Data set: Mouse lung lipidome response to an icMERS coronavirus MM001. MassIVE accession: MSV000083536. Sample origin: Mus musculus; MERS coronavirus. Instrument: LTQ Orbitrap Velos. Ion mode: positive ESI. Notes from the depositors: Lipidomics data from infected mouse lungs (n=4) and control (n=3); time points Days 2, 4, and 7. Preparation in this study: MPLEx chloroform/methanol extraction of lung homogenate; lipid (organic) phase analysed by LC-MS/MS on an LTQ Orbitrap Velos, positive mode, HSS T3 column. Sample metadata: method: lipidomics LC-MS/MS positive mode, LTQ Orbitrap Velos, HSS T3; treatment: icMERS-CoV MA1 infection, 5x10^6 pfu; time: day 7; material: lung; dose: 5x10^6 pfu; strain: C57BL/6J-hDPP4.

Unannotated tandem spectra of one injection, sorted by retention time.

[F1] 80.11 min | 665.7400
311.373 80
552.533 60
553.446 136
607.483 34
608.563 230
609.553 999
630.718 66
646.960 392
647.856 370
648.706 237

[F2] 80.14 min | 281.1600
149.135 65
150.144 92
151.089 132
205.188 206
206.216 456
207.162 999
221.235 84
235.212 80
239.161 48
263.276 404

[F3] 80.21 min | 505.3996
313.241 111
387.320 116
403.281 90
431.686 94
445.359 131
447.439 159
461.453 109
487.407 999
488.381 144
496.988 137

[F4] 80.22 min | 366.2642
167.126 96
267.092 101
268.237 90
278.300 85
306.165 531
307.149 130
308.258 84
309.203 273
348.261 999
349.335 857

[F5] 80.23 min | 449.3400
142.146 306
289.359 277
290.223 494
291.241 999
308.250 218
309.315 158
389.440 254
391.000 203
431.412 652
432.389 174

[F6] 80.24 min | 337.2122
179.113 174
249.247 94
277.331 829
279.197 189
291.313 123
293.304 94
294.127 77
295.349 185
319.306 999
320.275 267

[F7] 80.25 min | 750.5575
361.379 248
364.333 896
365.355 143
387.363 243
390.358 969
626.707 467
652.810 154
663.666 183
732.756 999
733.739 396

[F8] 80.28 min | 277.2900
132.138 435
146.154 999
221.117 48

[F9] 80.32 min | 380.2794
292.318 68
318.392 60
321.339 410
322.303 254
323.210 105
335.295 99
337.349 82
338.360 126
362.377 999
363.351 695

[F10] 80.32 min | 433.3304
98.984 999
149.023 162
154.120 52
155.123 21
197.076 20
208.953 114
210.950 166
212.946 20
320.918 21
433.328 32

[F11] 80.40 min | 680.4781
552.482 62
620.504 137
621.423 81
622.565 133
623.613 76
624.560 223
645.241 72
661.959 118
662.673 999
663.638 604

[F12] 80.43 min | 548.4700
264.328 98
436.310 76
461.429 86
488.353 187
489.243 188
490.250 133
491.351 82
502.580 137
530.576 999
531.480 576

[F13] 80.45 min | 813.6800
184.033 999
184.934 22
575.730 11
628.722 16
728.641 24
753.689 27
754.724 41
755.648 19
795.837 328
796.753 24

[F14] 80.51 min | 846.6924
184.054 999
547.527 115
549.669 92
573.647 136
575.617 219
601.557 70
661.750 154
787.754 130
828.897 273
829.810 169

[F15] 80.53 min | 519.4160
281.311 81
369.300 56
387.354 68
445.333 84
459.396 215
461.331 272
473.315 66
483.474 133
501.489 999
502.515 310

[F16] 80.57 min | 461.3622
149.175 324
264.893 147
289.266 451
303.266 999
304.034 99
307.281 370
319.391 145
321.295 437
415.485 215
445.241 276

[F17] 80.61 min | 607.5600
267.309 414
495.520 57
547.545 67
549.554 38
550.589 42
551.484 823
588.842 39
589.694 159
590.827 999
591.604 27

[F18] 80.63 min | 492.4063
405.336 102
407.301 139
432.407 280
433.307 307
434.333 290
435.281 92
436.385 103
447.432 782
474.513 999
475.380 809

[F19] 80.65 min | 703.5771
184.038 999
184.830 28
364.337 44
365.382 69
605.672 29
641.561 28
643.601 83
645.477 93
685.648 496
686.583 191

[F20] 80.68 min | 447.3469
99.060 151
141.107 740
149.027 60
287.708 15
289.165 999
307.204 310
429.451 12
430.315 12

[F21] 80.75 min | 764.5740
95.085 42
102.128 402
109.101 48
125.001 36
164.008 25
184.073 999
185.077 295
186.078 94
623.503 175
640.604 60

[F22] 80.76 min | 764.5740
184.061 136
465.526 83
623.627 999
640.868 108
704.495 127
705.644 79
706.625 109
729.925 83
746.800 416
747.727 304

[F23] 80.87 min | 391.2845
71.105 170
113.109 371
149.044 906
167.022 187
260.310 45
261.172 170
279.190 999
280.328 13
373.403 19

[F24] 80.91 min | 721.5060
95.085 29
109.101 22
125.000 23
146.982 37
184.073 999
185.077 93
397.283 18
469.192 20
601.514 27
623.493 34

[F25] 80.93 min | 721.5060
184.026 613
533.378 122
597.574 174
623.681 478
661.443 471
663.177 193
663.801 122
702.775 450
703.661 999
704.692 265

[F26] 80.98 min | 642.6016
95.085 56
171.021 52
255.231 141
284.262 59
296.705 51
357.364 51
525.582 184
551.918 50
561.376 51
642.593 999

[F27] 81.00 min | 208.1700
166.087 6
166.123 10
190.159 6
208.170 999

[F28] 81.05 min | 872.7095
184.028 400
573.577 91
575.589 436
577.723 70
599.660 397
687.904 58
812.880 62
837.978 82
855.088 178
855.907 999

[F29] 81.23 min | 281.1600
149.173 68
150.009 129
151.197 152
205.151 272
206.221 431
207.175 999
221.232 106
223.280 47
263.286 483
264.306 88

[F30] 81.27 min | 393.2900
114.141 226
149.065 454
150.043 385
151.035 253
280.252 419
281.248 634
333.257 244
335.348 336
375.349 999
376.406 479
